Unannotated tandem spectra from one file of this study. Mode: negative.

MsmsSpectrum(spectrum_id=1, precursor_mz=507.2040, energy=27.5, mzs=[69.0398,121.0297,122.0331,152.9958,279.2322,355.1199,370.1422,385.1657,507.2034], intensities=[3,100,2,1,4,2,1,9,1])

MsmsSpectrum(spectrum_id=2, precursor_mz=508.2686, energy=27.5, mzs=[57.0345,70.9420,73.0295,78.9591,113.0974,139.0764,140.0119,148.0528,152.9957,167.1081,179.1078,195.1395,196.0374,205.1234,214.0490,223.1341,249.2217,293.2126,294.2151,344.2147,420.1818,465.2665], intensities=[4,3,3,18,18,13,5,3,5,4,3,12,3,3,11,18,3,100,6,3,8,10])

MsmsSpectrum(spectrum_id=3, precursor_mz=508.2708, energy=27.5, mzs=[149.0240,176.9623,197.8749,216.8376,369.8500,403.2646,421.2767,429.2407,465.2628], intensities=[50,48,47,45,48,81,73,58,100])

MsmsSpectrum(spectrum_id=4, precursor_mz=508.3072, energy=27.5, mzs=[74.0639,78.9591,96.9701,152.9959,280.2386,403.3177,420.0295,434.6933,486.1813,508.3132], intensities=[10,51,11,100,15,13,12,15,13,49])

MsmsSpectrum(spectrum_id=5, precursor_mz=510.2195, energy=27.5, mzs=[61.9883,93.0352,95.0506,97.0300,137.0608,259.1354,293.1195,311.1305,351.1625,369.1707,449.2002], intensities=[100,1,1,2,7,2,1,2,2,1,2])

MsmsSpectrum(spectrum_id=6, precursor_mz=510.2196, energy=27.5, mzs=[61.9883,510.2175], intensities=[100,3])

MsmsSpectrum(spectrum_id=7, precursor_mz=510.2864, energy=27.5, mzs=[84.9851,218.0512,240.2632,300.8114,406.8301,467.2804], intensities=[59,56,56,52,57,100])

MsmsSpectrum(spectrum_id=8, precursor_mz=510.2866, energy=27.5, mzs=[84.0202,104.0613,153.1832,164.0483,266.9202,391.2274,409.2390], intensities=[21,23,22,34,24,100,52])

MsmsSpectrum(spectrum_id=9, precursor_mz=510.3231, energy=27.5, mzs=[61.9883,78.9592,98.9777,115.9724,140.0070,152.9960,196.8952,197.8956,229.1588,253.2063,282.2523,409.2364,467.3138], intensities=[25,88,9,9,8,100,74,40,9,8,31,28,43])

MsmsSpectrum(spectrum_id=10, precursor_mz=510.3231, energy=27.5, mzs=[59.0137,147.9486,158.8815,205.1328,245.2776,507.8319], intensities=[100,77,55,65,62,79])

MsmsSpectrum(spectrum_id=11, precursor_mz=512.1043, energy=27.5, mzs=[59.0138,61.9883,71.0139,85.0297,96.9601,101.0244,109.0295,125.0246,133.0296,135.0455,139.0766,150.0325,161.0245,162.0279,177.0562,179.0352,203.0352,221.0451,287.0926,323.0767,449.1093,450.1134], intensities=[4,100,3,2,2,3,2,5,15,24,4,2,58,2,2,18,2,2,4,15,56,6])

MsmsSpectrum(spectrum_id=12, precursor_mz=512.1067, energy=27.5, mzs=[59.0137,61.9883,63.9925,71.0137,82.9543,89.0243,101.0247,113.0242,125.0247,133.0296,135.0453,161.0245,179.0350,191.0561,289.0714,323.0777,324.0802,449.1092,450.1118,472.5735], intensities=[2,100,3,2,2,1,2,1,3,5,7,16,5,2,2,5,1,18,2,1])

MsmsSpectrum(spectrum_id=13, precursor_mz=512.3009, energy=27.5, mzs=[59.0137,226.2220,275.7254], intensities=[100,23,23])

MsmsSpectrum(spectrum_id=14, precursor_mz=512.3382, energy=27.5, mzs=[126.6125,209.6607,352.8544,364.2461], intensities=[93,94,91,100])

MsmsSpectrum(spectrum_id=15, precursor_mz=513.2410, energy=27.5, mzs=[57.0343,83.0503,99.0448,141.0917,469.2847,488.8831], intensities=[78,79,59,100,95,74])

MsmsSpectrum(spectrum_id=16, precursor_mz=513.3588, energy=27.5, mzs=[59.0120,59.0154,97.0641,99.0429,99.0501,339.2684,367.2997,453.3376,454.3407,513.3597], intensities=[12,14,1,12,3,2,8,93,9,100])

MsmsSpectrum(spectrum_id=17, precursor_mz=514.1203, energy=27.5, mzs=[61.9883,245.0812,289.0721,451.1256], intensities=[100,1,8,3])

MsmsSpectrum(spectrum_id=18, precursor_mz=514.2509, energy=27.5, mzs=[61.9883,150.0328], intensities=[100,1])

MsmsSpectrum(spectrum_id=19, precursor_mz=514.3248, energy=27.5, mzs=[61.9883,69.1931], intensities=[100,1])

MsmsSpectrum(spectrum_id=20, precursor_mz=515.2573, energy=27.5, mzs=[59.0139,69.0777,79.1069,148.1147,207.9029], intensities=[11,100,9,10,11])

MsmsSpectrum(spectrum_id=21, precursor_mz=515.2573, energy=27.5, mzs=[61.9882,74.0469,78.9591,152.9964,157.0719,169.0870,297.8699,298.7765,372.2414,399.9310,435.2910], intensities=[34,36,53,71,33,31,32,36,34,37,100])

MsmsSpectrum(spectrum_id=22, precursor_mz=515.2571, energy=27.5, mzs=[78.9585,152.9954,176.0105], intensities=[75,100,72])

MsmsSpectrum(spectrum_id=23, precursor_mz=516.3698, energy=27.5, mzs=[69.0233,152.9958,346.3142,428.5236,497.9063], intensities=[100,10,9,9,9])

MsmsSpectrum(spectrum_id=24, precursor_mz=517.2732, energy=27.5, mzs=[69.0475,87.0092,98.8601,152.9960,161.8740,186.8475,435.6832], intensities=[100,11,9,11,9,9,10])

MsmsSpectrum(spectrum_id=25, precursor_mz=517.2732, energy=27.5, mzs=[61.9883,70.9559,78.9591,121.0294,152.9953,228.9636,286.0917,382.1068,515.6218], intensities=[99,62,86,100,81,87,64,68,65])

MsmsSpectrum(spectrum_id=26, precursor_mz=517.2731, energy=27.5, mzs=[52.7077,56.8243,70.9443,76.2345,79.7864,208.3388,231.0751,517.2691], intensities=[50,45,100,40,43,49,42,62])

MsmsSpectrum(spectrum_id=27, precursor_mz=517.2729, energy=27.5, mzs=[51.0486,58.9882,59.0136,61.9883,78.9588,93.8758,280.9797,281.8643,372.7302,437.3053,457.2931], intensities=[57,59,100,82,88,55,64,62,65,93,71])

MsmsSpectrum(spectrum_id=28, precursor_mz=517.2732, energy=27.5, mzs=[69.0665,69.0708,72.0333,116.9027,155.1871,462.8276], intensities=[100,37,12,10,12,16])

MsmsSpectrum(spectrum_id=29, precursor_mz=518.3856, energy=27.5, mzs=[53.0189,61.9883,78.9591,152.9960,396.2835,488.1286], intensities=[40,42,84,100,42,43])

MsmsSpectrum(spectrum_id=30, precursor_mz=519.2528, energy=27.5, mzs=[61.9883,83.0498,113.0243,519.2520], intensities=[100,24,27,36])

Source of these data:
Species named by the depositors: Schisandra chinensis
Acquired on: Q Exactive
Data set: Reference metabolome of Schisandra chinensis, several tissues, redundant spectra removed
